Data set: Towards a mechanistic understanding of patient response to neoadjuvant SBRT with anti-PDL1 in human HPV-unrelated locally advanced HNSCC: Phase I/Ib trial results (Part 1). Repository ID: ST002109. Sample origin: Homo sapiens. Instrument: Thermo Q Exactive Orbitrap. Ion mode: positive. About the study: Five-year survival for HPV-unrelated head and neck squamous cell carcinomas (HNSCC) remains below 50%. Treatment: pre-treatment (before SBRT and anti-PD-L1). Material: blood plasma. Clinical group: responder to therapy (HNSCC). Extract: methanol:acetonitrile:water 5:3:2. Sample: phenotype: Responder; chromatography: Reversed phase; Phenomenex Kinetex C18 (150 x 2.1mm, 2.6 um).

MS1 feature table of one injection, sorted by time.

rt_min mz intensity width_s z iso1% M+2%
0.69 205.082 2.1e5 6 - - -
0.69 97.077 1.7e5 10 - - -
0.69 458.860 1.6e5 1 - - -
0.69 376.858 1.4e5 1 - - -
0.69 480.842 1.3e5 1 - - -
0.69 283.019 1.1e5 3 - - -
0.69 262.140 1.1e5 1 - - -
0.69 297.916 8.9e4 3 - - -
0.69 310.113 8.1e4 3 - - -
0.69 316.961 7.6e4 4 - - -
0.69 354.866 7.6e4 2 - - -
0.69 75.045 6.5e4 6 - - -
0.69 447.117 5.8e4 6 - - -
0.69 220.118 5.7e4 3 - - -
0.69 213.185 5.3e4 65 - - -
0.69 235.916 5.2e4 2 - - -
0.69 116.995 2.0e5 5 - - -
0.69 436.879 1.3e5 2 - - -
0.69 84.058 1.1e5 7 - - -
0.69 137.071 7.0e4 7 - - -
0.69 288.994 6.2e4 2 - - -
0.69 136.940 5.7e4 1 - - -
0.70 154.086 1.3e5 68 - - -
0.70 122.060 1.0e5 65 - - -
0.70 225.043 6.5e4 65 - - -
0.70 137.060 5.9e4 64 - - -
0.70 150.055 4.2e4 26 - - -
0.70 133.050 3.4e4 12 - - -
0.71 116.011 2.5e5 4 - - -
0.71 205.118 2.4e5 5 - - -
0.71 165.031 2.1e5 67 - - -
0.71 219.097 2.1e5 5 - - -
0.71 162.076 2.0e5 7 - - -
0.71 373.097 2.0e5 26 - - -
0.71 355.070 2.0e5 41 1 33 20
0.71 373.160 1.9e5 5 - - -
0.71 275.934 1.7e5 4 - - -
0.71 125.071 1.7e5 68 - - -
0.71 102.092 1.5e5 14 - - -
0.71 267.012 1.4e5 3 - - -
0.71 385.980 1.2e5 4 - - -
0.71 255.232 1.2e5 67 - - -
0.71 283.263 1.2e5 68 - - -
0.71 299.062 1.1e5 66 - - -
0.71 261.037 1.1e5 2 - - -
0.71 81.018 1.0e5 10 - - -
0.71 125.082 9.7e4 8 - - -
0.71 124.076 9.1e4 28 - - -
0.71 430.861 8.3e4 3 - - -
0.71 446.120 8.1e4 10 - - -
0.71 416.872 7.5e4 2 - - -
0.71 100.051 6.5e4 66 - - -
0.71 144.009 6.5e4 3 - - -
0.71 317.056 6.5e4 3 - - -
0.71 414.896 6.1e4 3 - - -
0.71 438.855 5.9e4 2 - - -
0.71 130.123 5.9e4 10 - - -
0.71 127.087 5.9e4 62 - - -
0.71 183.138 5.8e4 63 - - -
0.71 97.029 5.8e4 61 - - -
0.71 332.885 5.7e4 3 - - -
0.71 247.092 5.7e4 5 - - -
0.71 224.067 5.7e4 64 - - -
0.71 203.980 5.5e4 4 - - -
0.71 229.907 5.4e4 2 - - -
0.71 332.206 5.3e4 6 - - -
0.71 195.102 5.2e4 9 - - -
0.71 85.040 4.8e4 63 - - -
0.71 158.981 4.6e4 7 - - -
0.71 109.029 4.0e4 51 - - -
0.71 111.081 3.9e4 63 - - -
0.71 594.158 3.9e4 7 - - -
0.71 171.005 3.8e4 3 - - -
0.72 90.092 2.5e5 16 - - -
0.72 108.045 1.0e5 69 - - -
0.72 187.071 9.5e4 5 - - -
0.72 299.079 6.7e4 65 - - -
0.72 120.012 6.5e4 4 - - -
0.72 144.982 5.4e4 4 - - -
0.72 124.059 5.2e4 65 - - -
0.72 109.076 4.2e4 60 - - -
0.72 125.043 3.5e4 10 - - -
0.72 97.065 3.4e4 11 - - -
0.72 129.102 3.1e4 7 - - -
0.72 228.232 4.5e4 7 - - -
0.73 445.120 2.2e5 11 - - -
0.73 464.131 1.4e5 31 - - -
0.73 137.079 4.1e4 3 - - -
0.73 325.977 3.7e4 3 - - -
0.73 190.107 3.3e4 12 - - -
0.73 389.111 2.7e5 67 - - -
0.73 323.980 1.2e5 4 - - -
0.73 112.076 1.1e5 22 - - -
0.73 443.986 1.1e5 14 - - -
0.73 89.060 8.7e4 59 - - -
0.73 537.149 8.2e4 6 1 57 -
0.73 139.075 7.0e4 66 - - -
0.73 593.157 6.7e4 10 - - -
0.73 111.092 6.6e4 56 - - -
0.73 667.176 6.4e4 5 1 53 -
0.73 142.123 6.3e4 7 - - -
0.73 128.062 6.1e4 26 - - -
0.73 391.108 6.0e4 5 - - -
0.73 241.216 5.6e4 64 - - -
0.73 374.097 4.8e4 3 - - -
0.73 359.957 4.7e4 5 - - -
0.73 181.053 4.7e4 9 - - -
0.73 520.139 4.6e4 6 - - -
0.73 168.123 4.5e4 4 - - -
0.73 251.112 4.4e4 4 - - -
0.73 150.038 3.9e4 3 - - -
0.73 172.206 3.8e4 9 - - -
0.73 209.154 3.4e4 9 - - -
0.73 227.164 3.1e4 5 - - -
0.73 150.091 3.1e4 7 - - -
0.73 237.221 3.0e4 1 - - -
0.74 84.056 2.1e5 67 - - -
0.74 111.056 1.7e5 68 - - -
0.74 224.063 1.7e5 68 - - -
0.74 96.045 1.5e5 19 - - -
0.74 160.060 1.3e5 4 - - -
0.74 147.056 1.3e5 65 - - -
0.74 156.984 1.1e5 10 - - -
0.74 298.081 9.2e4 7 - - -
0.74 227.200 7.6e4 66 - - -
0.74 281.051 7.0e4 24 - - -
0.74 171.102 6.2e4 65 - - -
0.74 156.065 5.8e4 65 - - -
0.74 157.026 5.7e4 4 - - -
0.74 180.102 5.2e4 14 - - -
0.74 139.087 5.1e4 25 - - -
0.74 177.102 4.7e4 5 - - -
0.74 112.062 4.7e4 5 - - -
0.74 197.154 4.7e4 28 - - -
0.74 465.968 4.0e4 12 - - -
0.74 137.096 3.9e4 60 - - -
0.74 196.097 3.7e4 18 - - -
0.74 95.061 3.5e4 7 - - -
0.75 465.127 7.3e4 32 - - -
0.75 138.066 5.1e4 26 - - -
0.75 166.050 4.0e4 55 - - -
0.75 130.077 4.0e4 11 - - -
0.75 185.081 3.9e4 26 - - -
0.75 198.992 3.8e4 59 - - -
0.75 88.113 3.2e4 8 - - -
0.75 152.082 2.5e4 5 - - -
0.75 292.114 1.3e5 3 - - -
0.75 337.996 4.0e4 8 - - -
0.76 307.113 2.0e5 4 - - -
0.76 314.096 4.9e4 2 - - -
0.76 211.133 2.3e4 2 - - -
0.77 113.096 2.6e4 5 - - -
0.78 117.103 9.5e4 9 - - -
0.78 215.066 1.4e5 4 - - -
0.79 192.032 5.6e4 6 - - -
0.79 316.083 3.4e4 6 - - -
0.79 200.092 3.2e4 10 - - -
0.79 116.043 2.7e4 5 - - -
0.80 112.896 3.1e4 4 - - -
0.80 338.050 5.5e4 3 - - -
0.80 713.067 4.6e4 3 - - -
0.80 340.047 3.8e4 2 - - -
0.80 715.064 3.5e4 3 - - -
0.80 163.075 2.1e4 3 - - -
0.81 166.053 2.1e5 8 - - -
0.81 276.119 6.0e4 5 - - -
0.81 115.958 3.5e4 6 - - -
0.81 73.029 3.0e4 10 - - -
0.82 159.084 8.3e4 56 - - -
0.82 133.968 5.1e4 6 - - -
0.82 168.961 4.0e4 5 - - -
0.82 89.072 3.8e4 49 - - -
0.82 85.048 3.7e4 9 - - -
0.82 174.995 3.1e4 4 - - -
0.82 170.958 2.6e4 2 - - -
0.82 192.000 2.6e4 2 - - -
0.82 349.054 6.9e4 7 - - -
0.82 231.061 5.1e4 5 - - -
0.82 204.063 3.5e4 5 - - -
0.82 81.034 2.9e4 5 - - -
0.83 75.056 2.1e5 67 - - -
0.83 147.044 6.6e4 8 - - -
0.83 119.049 6.5e4 7 - - -
0.83 203.081 4.3e4 7 - - -
0.83 69.071 3.8e4 16 - - -
0.83 159.065 3.3e4 54 - - -
0.83 133.097 3.3e4 7 - - -
0.83 95.050 2.7e4 4 - - -
0.84 230.990 5.1e4 4 - - -
0.84 201.076 3.1e4 14 - - -
0.84 126.537 2.9e4 2 - - -
0.84 121.065 2.8e4 10 - - -
0.84 193.034 2.1e5 5 - - -
0.84 205.029 1.3e5 3 - - -
0.84 175.024 1.3e5 5 - - -
0.84 172.956 1.1e5 8 - - -
0.84 236.998 1.0e5 5 - - -
0.84 174.034 9.0e4 6 - - -
0.84 176.030 8.2e4 4 - - -
0.84 202.029 8.1e4 3 - - -
0.84 152.032 6.5e4 4 - - -
0.84 189.959 6.4e4 4 - - -
0.84 230.983 5.7e4 9 - - -
0.84 233.982 5.7e4 3 - - -
0.84 137.079 5.5e4 6 - - -
0.84 246.055 5.3e4 2 - - -
0.84 162.058 4.9e4 11 - - -
0.84 97.534 4.1e4 3 - - -
0.84 157.013 3.9e4 3 - - -
0.84 220.954 3.9e4 4 - - -
0.84 182.947 3.9e4 5 - - -
0.84 275.008 3.8e4 2 - - -
0.84 180.950 3.7e4 9 - - -
0.84 115.029 3.5e4 4 - - -
0.84 141.102 3.3e4 14 - - -
0.84 281.922 3.1e4 2 - - -
0.84 197.117 3.0e4 3 - - -
0.84 406.138 3.0e4 3 - - -
0.84 107.086 2.9e4 7 - - -
0.84 157.097 2.8e4 2 - - -
0.85 129.018 1.6e5 5 - - -
0.85 147.029 1.3e5 5 - - -
0.85 139.003 6.5e4 5 - - -
0.85 212.092 3.7e4 44 - - -
0.86 111.008 3.7e4 3 - - -
0.86 242.982 8.8e4 9 - - -
0.89 85.077 2.0e5 48 - - -
0.89 87.092 8.3e4 48 - - -
0.89 214.003 6.3e4 15 - - -
0.89 199.046 4.7e4 9 - - -
0.89 128.082 4.0e4 60 - - -
0.89 107.071 3.8e4 53 - - -
0.89 168.013 3.8e4 12 - - -
0.89 190.979 1.3e5 13 - - -
0.89 508.188 1.3e5 15 - - -
0.89 137.987 1.0e5 55 - - -
0.89 205.086 7.3e4 54 - - -
0.89 315.093 7.3e4 55 - - -
0.89 167.963 6.2e4 12 - - -
0.89 169.122 6.0e4 66 - - -
0.89 180.087 3.6e4 45 - - -
0.89 190.988 3.4e4 3 - - -
0.89 153.948 3.1e4 9 - - -
0.89 201.148 3.1e4 2 - - -
0.89 159.102 2.9e4 13 - - -
0.89 103.087 2.9e4 10 - - -
0.89 134.106 2.8e4 5 - - -
0.90 172.977 2.4e5 18 - - -
0.90 480.157 1.5e5 28 1 37 -
0.90 434.169 1.2e5 13 1 28 -
0.90 169.977 9.5e4 47 - - -
0.90 149.953 8.1e4 14 - - -
0.90 192.976 7.2e4 14 - - -
0.90 151.950 5.6e4 11 - - -
0.90 194.975 5.6e4 11 - - -
0.90 173.117 5.5e4 63 - - -
0.90 184.060 4.4e4 14 - - -
0.90 299.258 4.3e4 62 - - -
0.90 140.082 4.0e4 59 - - -
0.90 185.154 3.8e4 60 - - -
0.90 224.128 3.6e4 3 - - -
0.90 288.004 3.5e4 3 - - -
0.90 536.165 3.5e4 43 - - -
0.90 187.133 3.5e4 56 - - -
0.90 363.036 3.1e4 8 - - -
0.90 225.185 2.8e4 4 - - -
0.90 594.157 2.7e4 5 - - -
0.90 360.025 2.6e4 4 - - -
0.91 171.959 3.4e4 5 - - -
0.91 169.960 3.4e4 10 - - -
0.91 539.146 3.4e4 7 - - -
0.91 374.097 3.1e4 9 - - -
0.91 237.221 3.0e4 28 - - -
0.91 99.056 1.5e5 64 - - -
0.92 233.138 4.3e4 47 - - -
0.92 221.117 3.2e4 42 - - -
0.92 241.179 2.7e4 23 - - -
0.92 301.141 2.6e4 4 - - -
0.94 185.092 3.5e4 8 - - -
0.94 269.247 3.1e4 3 - - -
0.94 119.082 2.9e4 4 - - -
0.94 164.930 2.6e4 3 - - -
0.95 82.066 3.5e4 23 - - -
0.95 100.012 3.1e4 26 - - -
0.95 165.091 3.0e4 9 - - -
0.95 520.139 3.0e4 14 - - -
0.95 87.081 2.9e4 19 - - -
0.96 121.040 3.4e4 16 - - -
0.96 595.136 2.6e4 9 - - -
0.96 128.951 1.8e5 47 - - -
0.96 262.038 7.2e4 5 - - -
0.96 84.960 5.6e4 47 - - -
0.96 94.066 2.8e4 9 - - -
0.97 98.072 6.6e4 61 - - -
0.97 115.964 5.2e4 45 - - -
0.97 228.232 3.6e4 41 - - -
0.97 141.051 3.4e4 4 - - -
0.97 80.025 3.2e4 36 - - -
0.97 130.159 3.1e4 2 - - -
0.97 133.050 3.0e4 5 - - -
0.98 119.086 2.4e4 6 - - -
0.99 218.139 8.0e4 10 - - -
0.99 226.084 6.4e4 10 - - -
1.00 360.150 7.6e4 52 - - -
1.00 139.039 2.5e4 5 - - -
1.00 164.067 2.4e4 3 - - -
1.00 221.092 2.4e4 5 - - -
1.01 164.930 2.8e4 8 - - -
1.02 667.176 3.4e4 29 - - -
1.02 594.158 2.8e4 13 - - -
1.02 133.101 2.6e4 5 - - -
1.02 197.117 2.6e4 4 - - -
1.02 129.102 2.5e4 6 - - -
1.02 145.041 2.5e4 12 - - -
1.03 249.054 7.1e4 3 - - -
1.04 184.986 8.5e4 46 - - -
1.04 153.998 5.6e4 24 - - -
1.04 157.122 5.4e4 64 - - -
1.04 102.014 4.4e4 47 - - -
1.04 447.117 3.7e4 50 - - -
1.04 135.117 3.5e4 49 - - -
1.04 182.058 2.7e4 9 - - -
1.04 183.065 2.4e4 5 - - -
1.04 73.029 3.1e4 41 - - -
1.04 188.092 3.0e4 14 - - -
1.04 174.076 2.6e4 9 - - -
1.04 81.034 2.6e4 6 - - -
1.05 510.186 3.2e4 4 - - -
1.05 359.028 2.8e4 8 - - -
1.06 269.107 2.9e4 6 - - -
1.06 129.074 2.3e4 3 - - -
1.06 154.061 3.0e4 5 - - -
1.06 111.541 3.0e4 2 - - -
1.06 104.031 2.7e4 4 - - -
1.06 100.511 2.5e4 5 - - -
1.07 374.097 2.9e4 6 - - -
1.08 95.050 2.3e4 5 - - -
1.08 150.091 2.2e4 3 - - -
1.08 129.055 1.3e5 4 - - -
1.10 141.983 3.8e4 45 - - -
1.10 201.148 3.0e4 15 - - -
1.10 69.071 2.3e4 6 - - -
1.10 193.122 2.3e4 4 - - -
1.10 83.038 2.2e4 4 - - -
1.10 143.040 2.7e5 46 - - -
1.10 98.513 1.8e5 52 - - -
1.10 111.021 1.8e5 48 - - -
1.10 145.035 1.3e5 44 - - -
1.10 322.077 5.4e4 8 - - -
1.10 111.985 5.4e4 47 - - -
1.10 89.507 4.8e4 17 - - -
1.10 130.159 2.8e4 2 - - -
1.10 162.007 2.7e4 5 - - -
1.10 119.086 2.2e4 5 - - -
1.11 153.033 4.2e4 49 - - -
1.11 225.185 2.6e4 11 - - -
1.11 172.170 2.3e4 8 - - -
1.13 165.091 3.1e4 7 - - -
1.13 176.071 2.3e4 3 - - -
1.14 350.084 2.5e5 9 - - -
1.14 366.059 4.1e4 10 - - -
1.14 208.039 4.2e4 47 - - -
1.14 70.030 4.1e4 13 - - -
1.15 121.084 1.5e5 21 - - -
1.15 81.034 3.0e4 22 - - -
1.15 171.062 3.0e4 8 - - -
1.15 201.076 2.4e4 8 - - -
1.15 179.092 2.3e4 4 - - -
1.15 294.101 2.3e4 4 - - -
1.16 133.101 2.7e4 4 - - -
1.16 69.034 4.5e4 60 - - -
1.16 351.088 4.2e4 8 - - -
1.16 131.049 3.6e4 16 - - -
1.16 179.107 2.7e4 13 - - -
1.16 193.122 2.2e4 2 - - -
1.17 139.988 6.7e4 50 - - -
1.17 107.086 2.7e4 10 - - -
1.17 125.024 2.0e4 3 - - -
1.19 331.284 3.0e4 3 - - -
1.19 510.185 2.5e4 8 - - -
1.19 91.055 2.5e4 9 - - -
1.20 101.035 3.1e4 46 - - -
1.20 95.061 3.0e4 5 - - -
1.20 104.031 2.9e4 7 - - -
1.20 85.048 2.9e4 2 - - -
1.20 103.039 1.2e5 56 - - -
1.20 129.046 1.2e5 66 - - -
1.20 171.034 9.1e4 45 - - -
1.20 149.060 8.0e4 29 - - -
1.20 199.029 5.5e4 46 - - -
1.20 185.023 5.3e4 26 - - -
1.20 73.533 4.6e4 47 - - -
1.20 110.009 4.6e4 50 - - -
1.20 94.547 3.4e4 25 - - -
1.20 112.067 3.2e4 17 - - -
1.20 103.087 3.1e4 21 - - -
1.20 183.065 3.0e4 7 - - -
1.20 148.097 2.9e4 5 - - -
1.20 130.159 2.8e4 10 - - -
1.20 269.107 2.7e4 10 - - -
